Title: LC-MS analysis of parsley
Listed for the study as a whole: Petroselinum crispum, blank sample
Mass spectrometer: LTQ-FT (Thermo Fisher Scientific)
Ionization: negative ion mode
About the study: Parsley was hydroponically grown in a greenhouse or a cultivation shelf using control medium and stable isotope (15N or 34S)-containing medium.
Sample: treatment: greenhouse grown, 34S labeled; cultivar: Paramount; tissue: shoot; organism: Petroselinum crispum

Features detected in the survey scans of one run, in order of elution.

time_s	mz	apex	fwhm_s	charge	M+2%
2852	1299.7933	9.6e4	11	1	6
2852	974.2169	5.6e4	13	2	-
2852	1107.3577	4.5e4	15	1	29
2852	526.2207	2.5e4	29	-	-
2852	823.2306	2.1e4	13	-	-
2852	1197.4266	2.0e4	13	1	-
2854	1067.3277	4.0e4	15	1	-
2854	593.2821	2.5e4	31	-	-
2854	480.4631	1.8e4	25	-	-
2857	661.2518	3.5e4	17	1	-
2857	599.2564	3.5e4	15	1	-
2857	1001.4467	2.8e4	28	-	-
2857	327.0350	1.8e4	29	-	-
2857	679.3553	1.7e4	27	1	-
2859	487.1463	7.7e4	19	1	-
2859	623.2560	3.4e4	14	1	-
2859	1003.4619	3.1e4	35	1	-
2859	1099.2222	3.1e4	14	1	26
2859	781.3503	2.7e4	21	1	-
2859	791.2412	2.6e4	15	1	-
2861	591.2664	8.1e4	14	1	-
2861	477.1044	5.7e4	14	1	-
2861	441.1771	2.5e4	12	-	-
2861	487.1826	2.1e4	14	1	-
2861	677.2667	2.0e4	36	1	-
2863	695.1468	8.9e4	12	1	-
2863	531.2818	3.3e4	14	1	-
2863	569.3549	3.3e4	14	1	-
2865	821.2513	4.8e4	14	1	-
2865	575.2718	3.8e4	14	1	-
2865	531.1727	3.6e4	18	1	-
2865	1041.3108	3.5e4	10	1	-
2867	371.1714	2.9e4	8	-	-
2867	995.3050	2.5e4	14	1	-
2867	652.1592	1.8e4	10	-	-
2867	373.1409	1.8e4	14	-	-
2867	505.2298	1.7e4	14	-	-
2869	898.3633	8.9e4	12	1	13
2869	929.4246	7.3e4	27	1	11
2869	881.1790	1.7e4	12	1	-
